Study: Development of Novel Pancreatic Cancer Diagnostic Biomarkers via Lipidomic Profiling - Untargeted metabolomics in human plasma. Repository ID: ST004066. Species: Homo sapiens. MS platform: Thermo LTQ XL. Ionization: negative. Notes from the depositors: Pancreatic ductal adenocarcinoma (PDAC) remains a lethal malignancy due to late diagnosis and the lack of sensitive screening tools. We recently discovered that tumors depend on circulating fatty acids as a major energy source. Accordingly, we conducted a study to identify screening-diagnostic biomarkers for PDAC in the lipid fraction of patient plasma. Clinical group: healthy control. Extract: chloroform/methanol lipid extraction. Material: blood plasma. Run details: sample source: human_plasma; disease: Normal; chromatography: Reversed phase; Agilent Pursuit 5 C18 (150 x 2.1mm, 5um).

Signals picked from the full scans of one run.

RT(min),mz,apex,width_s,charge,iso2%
1.18,306.9,3.1e5,5,-,-
1.19,225.1,1.5e6,10,-,-
1.19,181.0,7.6e5,7,-,-
1.19,249.0,6.2e5,6,-,-
1.19,316.9,2.4e5,3,-,-
1.20,113.0,4.0e6,8,-,-
1.20,157.0,3.9e5,6,-,-
1.20,129.0,3.2e5,7,-,-
1.25,89.0,4.9e5,11,-,-
1.26,147.0,3.2e5,4,-,-
1.28,91.0,2.1e6,5,-,-
1.28,103.0,3.3e5,6,-,-
1.29,94.9,9.0e5,7,-,-
1.29,92.9,8.4e5,7,-,-
1.29,150.9,4.5e5,16,-,-
1.29,152.9,4.3e5,15,-,-
1.29,210.8,2.8e5,10,-,-
1.29,268.9,2.6e5,12,-,-
1.29,166.9,1.8e5,6,-,-
1.33,168.9,1.3e5,4,-,-
1.34,160.8,9.4e5,24,-,-
1.34,162.8,9.0e5,23,-,-
1.34,195.8,6.0e5,21,-,-
1.34,199.8,3.6e5,20,-,-
1.34,164.8,2.8e5,24,-,-
1.35,197.8,7.6e5,21,-,-
1.47,154.9,1.7e5,23,-,-
1.58,91.0,2.1e6,3,-,-
1.58,255.8,1.9e5,7,-,-
1.58,213.0,1.8e5,14,-,-
1.58,257.8,1.7e5,7,-,-
1.69,420.2,4.0e6,11,1,-
1.69,410.2,3.3e6,21,1,-
1.69,412.2,1.1e6,21,1,-
1.74,374.2,5.2e5,11,-,-
1.76,239.1,3.2e5,7,-,-
1.90,150.9,2.3e5,26,-,-
1.90,257.8,2.3e5,21,-,-
1.90,152.9,2.2e5,26,-,-
1.90,154.9,1.3e5,28,-,-
